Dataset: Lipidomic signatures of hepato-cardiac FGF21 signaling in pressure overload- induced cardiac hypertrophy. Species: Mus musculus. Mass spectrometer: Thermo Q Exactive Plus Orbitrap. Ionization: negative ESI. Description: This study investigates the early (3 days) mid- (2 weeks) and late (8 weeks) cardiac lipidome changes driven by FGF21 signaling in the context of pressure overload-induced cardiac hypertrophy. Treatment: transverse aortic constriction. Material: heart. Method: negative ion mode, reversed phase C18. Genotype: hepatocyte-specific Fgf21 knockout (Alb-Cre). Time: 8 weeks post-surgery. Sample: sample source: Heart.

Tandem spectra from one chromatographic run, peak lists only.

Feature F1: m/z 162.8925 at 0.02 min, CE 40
69.076 2
91.018 1
92.994 4
116.920 3
116.927 1
118.923 1
118.992 2
119.013 1
119.049 1
135.044 1
142.924 1
142.992 2
145.890 5
162.893 100

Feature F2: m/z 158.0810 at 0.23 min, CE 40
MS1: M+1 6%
58.028 23
98.060 4
99.924 4
113.925 2
114.091 6
115.919 100
116.070 27
116.927 4
140.070 8
141.889 7
142.890 3
158.081 10

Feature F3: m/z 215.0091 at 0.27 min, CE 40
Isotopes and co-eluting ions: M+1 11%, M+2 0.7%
144.008 14
171.019 3
172.003 1
182.859 5
194.987 1
197.856 1
215.010 100

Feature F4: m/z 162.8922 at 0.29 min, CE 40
79.032 1
91.017 1
92.994 4
98.089 1
102.119 1
116.920 4
118.991 2
119.013 1
119.049 1
135.044 1
142.992 2
145.890 6
162.893 100

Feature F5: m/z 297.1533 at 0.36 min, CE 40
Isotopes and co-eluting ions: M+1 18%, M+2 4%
68.994 3
114.982 2
181.061 2
183.011 55
184.018 2
197.027 5
228.989 2
256.983 3
274.338 2
276.989 2
297.153 100

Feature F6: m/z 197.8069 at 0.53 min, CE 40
160.841 38
162.838 100
197.807 50

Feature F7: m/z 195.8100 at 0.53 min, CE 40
160.841 100
195.810 38

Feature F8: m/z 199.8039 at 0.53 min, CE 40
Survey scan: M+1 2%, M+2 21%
61.987 5
99.924 6
162.838 96
164.835 89
199.804 100

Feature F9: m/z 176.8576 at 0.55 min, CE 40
54.065 30
92.994 100
110.036 36
121.028 45
128.995 41
159.884 80
160.891 36

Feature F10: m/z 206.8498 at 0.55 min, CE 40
68.994 5
79.956 13
80.899 3
80.964 5
92.995 6
116.995 3
131.007 2
139.000 51
143.049 21
148.899 4
164.895 100
166.991 4
186.999 3

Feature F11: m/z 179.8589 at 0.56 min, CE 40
83.025 43
112.050 97
119.980 57
137.990 62
147.892 100
163.987 42
179.858 76

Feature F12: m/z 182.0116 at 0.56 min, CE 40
56.055 3
79.956 33
88.039 3
106.980 5
108.020 4
112.984 14
113.988 23
124.006 14
136.011 7
138.019 9
149.986 100
182.012 37

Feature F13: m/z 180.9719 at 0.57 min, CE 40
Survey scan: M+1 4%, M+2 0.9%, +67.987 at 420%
84.989 3
112.984 100
135.008 4
163.887 3

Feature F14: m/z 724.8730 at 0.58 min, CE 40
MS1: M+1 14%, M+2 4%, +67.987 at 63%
66.994 10
112.984 100
113.073 10
147.018 10
180.900 10
248.962 44
261.011 10
669.532 14
682.119 11

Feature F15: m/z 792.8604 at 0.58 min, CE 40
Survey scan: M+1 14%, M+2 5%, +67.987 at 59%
70.347 52
88.727 33
99.731 37
112.984 100
125.650 32
282.583 35
316.950 45
317.405 37

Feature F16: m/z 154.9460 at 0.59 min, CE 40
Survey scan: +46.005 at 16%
61.069 3
70.092 3
96.959 3
98.011 3
99.924 5
109.949 3
111.044 7
111.080 3
126.985 4
154.946 100

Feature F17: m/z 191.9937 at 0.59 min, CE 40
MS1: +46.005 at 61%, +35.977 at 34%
58.981 8
58.993 18
79.956 25
120.002 10
124.006 100
146.898 37
147.956 12
148.899 89
159.893 45
162.892 36
163.897 24
163.987 13
164.895 94
169.948 9

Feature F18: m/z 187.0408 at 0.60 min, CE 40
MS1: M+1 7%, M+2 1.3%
71.012 4
115.019 99
125.096 3
142.897 12
143.898 4
158.892 13
159.893 4
187.041 100

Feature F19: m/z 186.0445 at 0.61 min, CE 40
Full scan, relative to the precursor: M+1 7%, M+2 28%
71.012 4
99.924 9
100.924 8
114.023 88
115.019 9
125.096 2
130.016 4
140.899 2
142.897 29
142.924 3
156.893 2
157.922 2
158.892 30
186.045 100

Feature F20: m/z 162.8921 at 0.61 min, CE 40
58.993 5
92.994 1
116.920 1
118.925 1
131.012 2
145.889 6
162.892 100

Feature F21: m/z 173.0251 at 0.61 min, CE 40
76.968 6
99.924 42
101.004 30
111.080 12
115.019 32
115.919 8
116.927 13
117.040 7
129.091 40
145.035 11
154.946 100
155.886 40
156.894 19
173.025 60

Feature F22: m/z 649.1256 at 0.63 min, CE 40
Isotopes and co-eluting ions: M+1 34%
83.012 16
107.036 7
110.939 12
116.925 8
134.023 8
176.071 10
191.973 68
192.957 8
275.024 9
353.022 14
380.035 10
385.012 9
386.021 22
649.127 100

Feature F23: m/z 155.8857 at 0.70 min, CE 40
58.028 2
84.044 2
127.983 1
139.891 10
155.886 100

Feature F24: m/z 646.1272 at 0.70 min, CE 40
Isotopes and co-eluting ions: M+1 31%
69.089 24
88.943 9
134.023 18
188.975 76
377.035 19
421.266 9
518.872 9
527.091 10
646.129 100

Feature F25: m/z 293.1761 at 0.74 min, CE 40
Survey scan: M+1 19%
71.012 8
177.091 7
192.115 8
205.123 10
207.139 3
218.095 2
220.147 56
221.154 100
235.134 3
236.106 76
293.176 7

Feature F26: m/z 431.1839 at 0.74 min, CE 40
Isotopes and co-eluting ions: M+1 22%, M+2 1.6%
78.957 31
107.073 6
149.000 38
193.217 6
205.159 32
261.975 7
355.169 100
358.019 6
385.179 67
431.185 78

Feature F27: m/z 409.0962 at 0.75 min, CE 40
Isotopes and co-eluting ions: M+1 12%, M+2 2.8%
99.924 79
115.919 100
116.927 27
156.959 7
229.159 10
231.176 81
257.155 15
315.106 9
347.097 5
359.097 34
374.084 6
377.108 41
391.088 5
409.097 35

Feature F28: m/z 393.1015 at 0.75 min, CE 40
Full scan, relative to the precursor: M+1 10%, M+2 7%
99.924 100
115.919 14
116.927 32
171.946 24
320.073 5
336.031 2
375.092 2
393.103 54

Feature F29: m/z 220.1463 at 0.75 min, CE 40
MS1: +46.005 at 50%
127.888 1
143.898 4
144.897 1
148.052 11
158.885 3
159.893 7
160.892 2
173.881 1
177.127 1
187.888 2
204.115 1
205.123 33
220.147 100

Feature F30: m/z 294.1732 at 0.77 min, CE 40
71.012 7
177.091 3
178.095 4
192.115 3
193.118 6
205.122 2
206.126 8
219.097 3
220.147 10
221.151 64
222.158 100
236.106 22
237.109 63

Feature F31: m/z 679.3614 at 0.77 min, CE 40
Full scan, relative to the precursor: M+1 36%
220.148 66
221.155 100
223.101 29
236.106 79
293.175 71

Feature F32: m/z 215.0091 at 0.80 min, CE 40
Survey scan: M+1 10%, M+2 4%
99.924 1
101.060 1
115.919 1
116.927 1
126.998 1
144.008 15
166.992 1
171.019 3
172.003 2
177.880 1
182.859 22
194.987 1
197.855 2
215.010 100

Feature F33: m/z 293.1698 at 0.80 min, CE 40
71.012 7
96.958 2
177.092 6
192.115 8
205.123 8
218.095 2
220.147 55
221.154 100
236.106 74

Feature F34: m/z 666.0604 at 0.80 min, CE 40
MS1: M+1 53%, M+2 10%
80.116 4
99.924 9
139.971 3
184.039 16
193.066 5
347.742 4
666.061 100

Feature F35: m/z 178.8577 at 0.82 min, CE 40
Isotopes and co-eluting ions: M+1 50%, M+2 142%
64.915 1
80.108 1
81.070 1
90.997 4
92.994 4
116.920 5
121.027 1
130.992 2
134.987 7
154.149 2
159.005 2
161.885 39
162.893 21
178.858 100

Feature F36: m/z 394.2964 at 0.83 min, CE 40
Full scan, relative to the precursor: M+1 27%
56.459 53
68.873 62
68.877 100
71.815 53
94.532 47
95.711 52
96.511 54
98.641 47
108.926 50
157.165 52
188.674 54

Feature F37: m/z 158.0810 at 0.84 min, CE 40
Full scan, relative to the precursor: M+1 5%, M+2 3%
58.028 20
98.060 4
99.924 4
102.987 19
114.091 7
115.919 100
116.070 21
116.927 5
125.932 3
130.982 20
140.071 5
141.889 6
142.890 2
158.081 9

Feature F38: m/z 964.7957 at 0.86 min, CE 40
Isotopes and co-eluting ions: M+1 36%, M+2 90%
76.070 3
82.987 2
99.925 3
108.866 3
113.924 3
115.919 100
116.927 3
127.866 2
158.974 17
188.986 3
292.987 3
457.012 3
465.857 3
768.281 3

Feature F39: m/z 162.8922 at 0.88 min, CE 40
91.017 1
92.994 4
94.992 1
101.923 1
116.919 4
116.927 2
118.923 4
118.991 1
119.013 1
119.049 1
142.924 3
142.991 2
145.889 6
162.892 100

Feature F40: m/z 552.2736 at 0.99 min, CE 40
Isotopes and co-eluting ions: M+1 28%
59.012 14
69.097 13
69.100 13
77.022 6
78.958 63
140.011 30
201.245 6
229.198 8
242.044 14
268.816 6
283.243 45
327.234 100
343.410 7

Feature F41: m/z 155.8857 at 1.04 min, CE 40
58.028 3
84.044 3
85.028 1
139.891 9
155.886 100

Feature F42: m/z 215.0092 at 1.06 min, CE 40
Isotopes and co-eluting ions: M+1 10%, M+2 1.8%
92.994 1
114.932 2
115.919 1
116.928 1
116.994 1
128.994 1
144.008 14
166.992 2
171.019 3
172.003 2
182.859 18
194.987 2
197.856 2
215.010 100

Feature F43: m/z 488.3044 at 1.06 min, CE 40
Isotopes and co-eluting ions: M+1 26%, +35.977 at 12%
78.957 16
113.896 4
152.995 14
158.026 15
232.064 4
234.063 4
255.233 100
255.260 5
261.128 4
299.292 4
339.201 5
380.808 4
473.853 4
488.306 52

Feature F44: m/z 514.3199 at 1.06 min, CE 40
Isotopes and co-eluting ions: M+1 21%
78.958 7
110.953 5
111.015 5
113.121 6
162.818 5
194.944 5
281.249 100
334.852 6
411.088 5
514.319 18

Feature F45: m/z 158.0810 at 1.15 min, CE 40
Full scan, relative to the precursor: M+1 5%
58.028 21
98.060 4
99.924 3
100.932 2
102.987 4
114.091 5
115.919 100
116.070 24
116.927 4
130.982 3
140.070 6
141.889 4
142.890 2
158.081 11

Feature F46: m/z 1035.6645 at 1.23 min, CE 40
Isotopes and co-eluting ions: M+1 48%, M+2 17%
78.958 12
125.889 2
152.995 3
197.001 3
224.070 9
243.061 2
255.233 73
459.449 2
480.309 100
520.875 3
540.331 6
679.879 3
1004.456 3

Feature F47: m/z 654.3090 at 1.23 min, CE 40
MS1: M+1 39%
102.987 4
115.919 100
116.928 3
130.982 8
158.975 36

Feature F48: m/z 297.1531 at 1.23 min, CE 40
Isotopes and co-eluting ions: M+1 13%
62.962 1
68.994 2
79.955 2
99.924 1
112.984 2
145.063 1
183.011 53
184.018 4
197.027 4
216.991 2
228.989 3
256.983 3
276.988 2
297.153 100

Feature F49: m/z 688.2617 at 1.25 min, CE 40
70.086 27
78.958 20
89.924 12
90.932 100
146.922 32
192.928 23
199.986 11
331.144 15

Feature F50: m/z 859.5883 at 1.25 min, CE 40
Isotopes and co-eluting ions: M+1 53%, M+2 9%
70.992 4
115.919 100
123.012 4
158.975 23
209.841 5
820.369 5

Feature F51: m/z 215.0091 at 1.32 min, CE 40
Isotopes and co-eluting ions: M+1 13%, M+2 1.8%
58.961 1
75.910 1
116.927 1
116.994 1
124.894 1
128.994 1
144.008 14
166.992 1
171.019 3
172.003 1
182.858 18
194.986 2
197.855 3
215.010 100

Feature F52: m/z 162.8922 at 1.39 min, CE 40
68.994 1
92.994 5
116.920 3
116.927 1
118.923 3
118.992 1
119.049 1
142.924 2
142.992 2
145.890 5
162.893 100

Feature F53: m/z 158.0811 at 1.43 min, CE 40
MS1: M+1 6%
58.028 21
98.060 3
99.924 3
100.932 2
114.091 6
115.919 100
116.070 26
116.927 3
130.982 3
140.070 6
141.889 5
142.889 2
158.081 10

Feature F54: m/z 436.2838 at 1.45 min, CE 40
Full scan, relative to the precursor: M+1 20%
74.945 2
78.958 100
116.158 2
122.000 2
140.011 22
152.995 4
166.025 2
196.037 25
237.223 3
239.238 21
375.230 4
436.284 93

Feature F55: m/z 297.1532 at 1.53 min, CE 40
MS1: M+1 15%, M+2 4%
156.894 2
160.973 2
169.831 1
173.000 1
183.011 51
184.018 3
197.027 4
216.009 3
228.991 4
256.984 3
257.765 1
276.988 3
297.153 100

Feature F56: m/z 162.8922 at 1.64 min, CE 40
73.034 1
92.994 4
116.919 3
116.927 2
118.923 3
118.991 1
119.049 1
142.028 1
142.924 2
142.992 2
145.890 6
162.893 100

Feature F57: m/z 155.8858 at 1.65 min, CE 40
58.028 2
84.044 4
85.028 1
113.925 1
118.989 1
139.891 10
155.886 100

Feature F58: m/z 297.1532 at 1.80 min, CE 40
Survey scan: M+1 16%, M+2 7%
62.963 1
68.994 2
70.019 3
79.956 2
126.006 1
143.828 1
183.011 52
197.027 4
216.009 2
228.990 1
256.984 2
297.153 100

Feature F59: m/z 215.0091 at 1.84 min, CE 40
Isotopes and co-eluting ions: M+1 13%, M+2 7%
114.933 1
116.927 2
116.995 1
128.994 1
144.008 14
166.992 2
171.019 2
172.003 2
175.001 1
182.859 25
194.987 3
195.005 1
197.856 4
215.010 100

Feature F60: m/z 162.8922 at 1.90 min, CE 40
68.994 1
91.017 1
92.994 9
116.920 5
118.923 1
118.991 2
119.049 1
121.040 1
124.925 1
142.924 1
142.991 4
145.890 5
162.893 100

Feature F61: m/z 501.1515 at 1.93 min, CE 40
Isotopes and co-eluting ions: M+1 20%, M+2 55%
139.891 7
140.899 32
154.914 31
155.886 22
156.894 65
170.910 9
171.881 12
172.889 11
182.910 23
212.921 100
230.932 84
255.235 11
266.910 6
469.162 44

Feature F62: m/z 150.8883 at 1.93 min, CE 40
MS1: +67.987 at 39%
115.919 4
118.898 100
150.888 15

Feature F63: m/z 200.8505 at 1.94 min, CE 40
99.924 100
158.892 6

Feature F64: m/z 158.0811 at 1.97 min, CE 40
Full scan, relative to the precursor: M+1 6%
58.028 16
98.060 3
99.924 5
114.091 6
115.919 100
116.070 20
116.927 4
140.070 4
141.890 4
158.081 8

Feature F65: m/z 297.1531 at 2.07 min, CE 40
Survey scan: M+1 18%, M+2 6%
51.002 1
68.920 1
68.994 2
183.011 47
197.027 6
216.010 2
225.057 1
228.989 1
230.024 2
248.725 1
254.108 1
256.983 2
276.988 2
297.153 100

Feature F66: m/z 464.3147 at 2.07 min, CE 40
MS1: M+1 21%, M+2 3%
78.958 100
122.000 4
137.000 2
140.011 24
152.994 4
196.037 23
265.251 2
267.269 18
342.043 2
403.262 2
464.314 81

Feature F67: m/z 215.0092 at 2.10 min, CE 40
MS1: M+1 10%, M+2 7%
98.076 1
101.904 1
114.933 1
116.927 3
116.994 2
128.994 2
144.008 14
166.991 4
171.019 2
172.003 3
182.859 27
194.987 3
197.856 4
215.010 100

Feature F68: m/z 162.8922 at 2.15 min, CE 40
68.994 1
88.008 1
91.018 1
92.994 5
114.999 1
116.920 5
118.923 2
118.991 2
119.049 1
135.044 1
142.924 2
142.991 3
145.890 5
162.893 100

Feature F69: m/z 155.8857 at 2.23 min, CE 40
57.033 1
58.028 3
84.044 3
85.028 1
139.891 8
155.886 100

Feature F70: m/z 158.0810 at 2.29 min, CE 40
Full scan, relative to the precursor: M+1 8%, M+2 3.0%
58.028 22
98.060 4
99.924 4
114.091 8
115.919 100
116.070 25
116.927 3
140.071 6
141.889 5
158.081 10

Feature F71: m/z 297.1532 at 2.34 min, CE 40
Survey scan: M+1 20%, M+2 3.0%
69.095 3
69.099 2
79.956 2
183.011 49
184.019 2
197.027 4
199.851 2
208.032 1
209.079 1
216.009 3
228.990 3
256.985 3
276.990 3
297.153 100

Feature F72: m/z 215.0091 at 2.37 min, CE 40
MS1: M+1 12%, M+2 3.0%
92.994 1
114.933 1
116.927 2
116.994 3
128.995 3
144.008 13
166.992 5
171.019 4
175.000 2
182.859 38
194.986 4
195.004 1
197.856 5
215.010 100

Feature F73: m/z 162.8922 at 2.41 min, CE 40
91.017 1
92.994 5
94.992 1
116.920 4
116.927 1
118.923 1
118.991 1
142.924 2
142.992 2
145.890 6
162.892 100

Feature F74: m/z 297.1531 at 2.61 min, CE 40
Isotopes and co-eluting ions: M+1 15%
69.095 2
69.098 4
140.994 2
183.011 55
184.019 2
197.027 6
199.852 2
209.001 2
216.010 3
228.988 2
256.984 2
257.007 2
276.990 2
297.153 100

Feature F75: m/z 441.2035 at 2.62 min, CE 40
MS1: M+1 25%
65.997 3
70.020 2
101.059 2
254.155 12
278.119 2
294.150 7
333.176 4
348.196 3
350.177 2
381.208 2
384.135 5
441.203 100

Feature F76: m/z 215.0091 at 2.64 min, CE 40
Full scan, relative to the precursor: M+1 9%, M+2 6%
101.921 1
116.927 2
116.995 3
128.994 3
134.990 1
144.008 14
166.991 4
171.019 2
172.003 2
177.879 2
182.860 34
194.987 4
197.856 5
215.010 100

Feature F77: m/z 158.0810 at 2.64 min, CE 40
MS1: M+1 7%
58.028 23
98.059 5
99.924 4
114.091 6
115.919 100
116.070 26
116.927 4
140.071 7
141.889 6
142.890 2
158.081 11

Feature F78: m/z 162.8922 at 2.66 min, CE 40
58.027 1
68.994 1
92.994 7
96.105 1
116.920 6
118.923 1
118.991 1
119.049 1
121.040 1
142.924 1
142.992 4
143.010 1
145.889 6
162.893 100

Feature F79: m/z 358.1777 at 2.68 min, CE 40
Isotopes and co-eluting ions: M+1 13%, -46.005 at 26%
61.987 3
69.953 4
99.924 56
115.919 38
116.927 100
228.241 2
346.178 3
358.178 76

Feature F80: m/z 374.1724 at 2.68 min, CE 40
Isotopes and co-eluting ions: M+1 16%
61.987 3
89.949 2
99.924 23
100.932 3
115.919 100
116.927 3
150.851 2
374.173 97

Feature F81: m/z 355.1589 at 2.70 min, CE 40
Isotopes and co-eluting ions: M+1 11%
87.932 3
99.924 58
115.919 34
116.927 100
118.923 3
210.999 6
246.999 3
266.985 4
276.021 3
314.988 3
355.159 83

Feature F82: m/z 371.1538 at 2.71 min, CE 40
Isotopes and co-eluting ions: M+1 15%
70.044 3
99.924 21
100.932 4
115.919 91
116.928 4
229.085 3
316.015 3
371.154 100

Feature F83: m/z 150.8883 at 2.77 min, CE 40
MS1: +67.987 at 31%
115.919 4
118.898 100
150.889 15

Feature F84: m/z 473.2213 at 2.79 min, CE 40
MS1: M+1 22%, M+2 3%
99.924 100
115.919 26
116.927 94
117.935 9
283.263 3
441.232 9
473.220 2

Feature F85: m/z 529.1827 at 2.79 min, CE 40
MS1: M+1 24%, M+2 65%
139.891 8
140.899 34
154.914 32
155.886 17
156.894 62
170.910 8
171.881 10
172.889 13
182.910 21
212.921 100
230.932 82
283.264 10
497.192 40

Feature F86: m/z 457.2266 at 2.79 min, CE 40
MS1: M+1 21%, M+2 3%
99.924 6
115.919 100
116.927 6
172.954 5
457.227 3

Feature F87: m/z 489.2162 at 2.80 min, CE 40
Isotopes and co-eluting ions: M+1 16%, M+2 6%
62.940 2
99.925 11
115.919 100
116.927 8

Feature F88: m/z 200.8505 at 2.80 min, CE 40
99.924 100
158.892 4

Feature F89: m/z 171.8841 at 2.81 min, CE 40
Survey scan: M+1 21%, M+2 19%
58.028 12
61.987 70
112.076 8
125.891 100
128.107 10
130.086 28
154.086 6
171.883 6

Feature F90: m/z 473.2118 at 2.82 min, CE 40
99.924 99
115.919 25
116.927 100
117.935 10
156.959 2
283.265 3
399.187 2
440.223 2
441.232 10

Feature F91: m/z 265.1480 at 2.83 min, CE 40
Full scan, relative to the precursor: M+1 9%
96.959 100
142.983 2
176.996 4
178.992 4
204.990 2
216.989 5
224.997 4
244.984 5
245.005 3
265.148 81
